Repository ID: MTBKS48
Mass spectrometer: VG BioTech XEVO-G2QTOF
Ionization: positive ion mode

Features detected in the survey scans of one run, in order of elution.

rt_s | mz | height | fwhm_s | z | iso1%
266 | 649.118 | 3.8e2 | 1 | - | -
266 | 317.151 | 3.4e2 | 2 | - | -
266 | 325.114 | 3.4e2 | 1 | - | -
266 | 133.100 | 7.9e2 | 2 | - | -
266 | 209.157 | 5.8e2 | 1 | - | -
266 | 133.103 | 7.5e2 | 2 | - | -
266 | 383.110 | 4.3e2 | 2 | - | -
266 | 171.990 | 3.6e2 | 1 | - | -
267 | 340.077 | 5.0e2 | 2 | - | -
267 | 169.983 | 3.7e2 | 1 | - | -
267 | 317.049 | 8.3e2 | 2 | - | -
267 | 231.050 | 5.2e2 | 4 | - | -
267 | 189.126 | 3.6e2 | 2 | - | -
267 | 559.198 | 3.5e2 | 1 | - | -
267 | 182.080 | 3.9e2 | 1 | - | -
267 | 517.130 | 6.4e2 | 1 | - | -
267 | 209.154 | 6.2e2 | 2 | - | -
267 | 335.157 | 3.4e2 | 1 | - | -
268 | 383.116 | 4.4e2 | 1 | - | -
268 | 205.104 | 3.8e2 | 1 | - | -
268 | 325.108 | 4.5e2 | 1 | - | -
268 | 238.114 | 4.3e2 | 2 | - | -
268 | 254.084 | 4.1e2 | 2 | - | -
268 | 647.108 | 1.0e3 | 1 | - | -
268 | 369.117 | 4.5e2 | 1 | - | -
268 | 339.070 | 3.5e2 | 1 | - | -
268 | 132.048 | 4.2e2 | 2 | - | -
268 | 494.146 | 6.1e2 | 2 | 1 | 46
269 | 127.040 | 5.8e2 | 2 | - | -
269 | 494.240 | 3.5e2 | 2 | - | -
269 | 130.967 | 6.3e2 | 5 | - | -
269 | 175.116 | 3.9e2 | 2 | - | -
269 | 205.110 | 3.7e2 | 1 | - | -
269 | 319.983 | 3.4e2 | 1 | - | -
269 | 335.062 | 3.7e2 | 0 | - | -
269 | 171.992 | 3.6e2 | 2 | - | -
269 | 369.114 | 3.4e2 | 1 | - | -
269 | 383.112 | 4.6e2 | 2 | - | -
270 | 154.990 | 5.0e2 | 3 | - | -
270 | 649.128 | 4.0e2 | 1 | - | -
270 | 191.147 | 5.1e2 | 1 | - | -
270 | 207.135 | 3.6e2 | 1 | - | -
270 | 517.135 | 5.5e2 | 1 | - | -
270 | 648.135 | 9.6e2 | 2 | - | -
270 | 231.054 | 3.8e2 | 0 | - | -
271 | 193.050 | 6.0e2 | 2 | - | -
271 | 182.983 | 4.9e2 | 1 | - | -
271 | 355.102 | 7.5e2 | 2 | 1 | 32
271 | 513.100 | 6.1e2 | 2 | - | -
271 | 339.075 | 3.4e2 | 3 | - | -
271 | 355.106 | 9.6e2 | 1 | 1 | 20
271 | 477.663 | 4.6e2 | 1 | - | -
271 | 472.160 | 4.4e2 | 2 | 1 | 28
272 | 279.093 | 3.5e2 | 1 | - | -
272 | 477.164 | 8.9e2 | 1 | - | -
272 | 355.118 | 5.5e2 | 2 | - | -
272 | 182.987 | 4.6e2 | 2 | - | -
272 | 517.137 | 4.3e2 | 1 | - | -
272 | 191.142 | 3.8e2 | 1 | - | -
272 | 355.108 | 3.5e2 | 1 | - | -
272 | 383.108 | 4.1e2 | 2 | - | -
273 | 169.978 | 1.0e3 | 2 | - | -
273 | 477.170 | 6.6e2 | 1 | - | -
273 | 207.140 | 4.9e2 | 1 | - | -
273 | 477.159 | 5.8e2 | 1 | - | -
273 | 517.134 | 4.0e2 | 1 | - | -
273 | 154.992 | 4.1e2 | 1 | - | -
273 | 339.070 | 4.6e2 | 1 | - | -
273 | 331.121 | 3.4e2 | 1 | - | -
274 | 340.077 | 3.9e2 | 1 | 1 | 22
274 | 383.112 | 3.6e2 | 1 | - | -
274 | 111.021 | 5.8e2 | 3 | - | -
275 | 176.111 | 9.0e2 | 3 | - | -
275 | 487.120 | 4.8e2 | 3 | - | -
275 | 154.992 | 4.1e2 | 1 | - | -
275 | 317.051 | 3.5e2 | 2 | - | -
276 | 648.126 | 6.3e2 | 1 | - | -
276 | 335.059 | 4.4e2 | 1 | - | -
276 | 176.106 | 4.0e2 | 1 | - | -
276 | 231.050 | 5.6e2 | 2 | - | -
276 | 409.089 | 3.6e2 | 2 | - | -
276 | 110.022 | 3.6e2 | 1 | - | -
276 | 137.097 | 4.5e2 | 2 | - | -
276 | 133.102 | 1.0e3 | 2 | - | -
276 | 127.039 | 6.3e2 | 2 | - | -
276 | 335.063 | 5.6e2 | 1 | - | -
276 | 154.991 | 5.4e2 | 5 | - | -
276 | 110.020 | 6.4e2 | 1 | - | -
276 | 171.995 | 3.7e2 | 1 | - | -
277 | 700.218 | 7.7e2 | 1 | - | -
277 | 703.234 | 4.1e2 | 1 | - | -
277 | 209.153 | 8.2e2 | 1 | 1 | 16
277 | 369.126 | 5.3e2 | 1 | - | -
277 | 702.241 | 8.7e2 | 1 | - | -
277 | 141.959 | 4.1e2 | 1 | - | -
277 | 161.097 | 5.2e2 | 1 | - | -
277 | 513.105 | 4.8e2 | 2 | - | -
277 | 401.161 | 8.5e2 | 1 | - | -
277 | 149.046 | 4.9e2 | 2 | - | -
277 | 110.021 | 4.9e2 | 1 | - | -
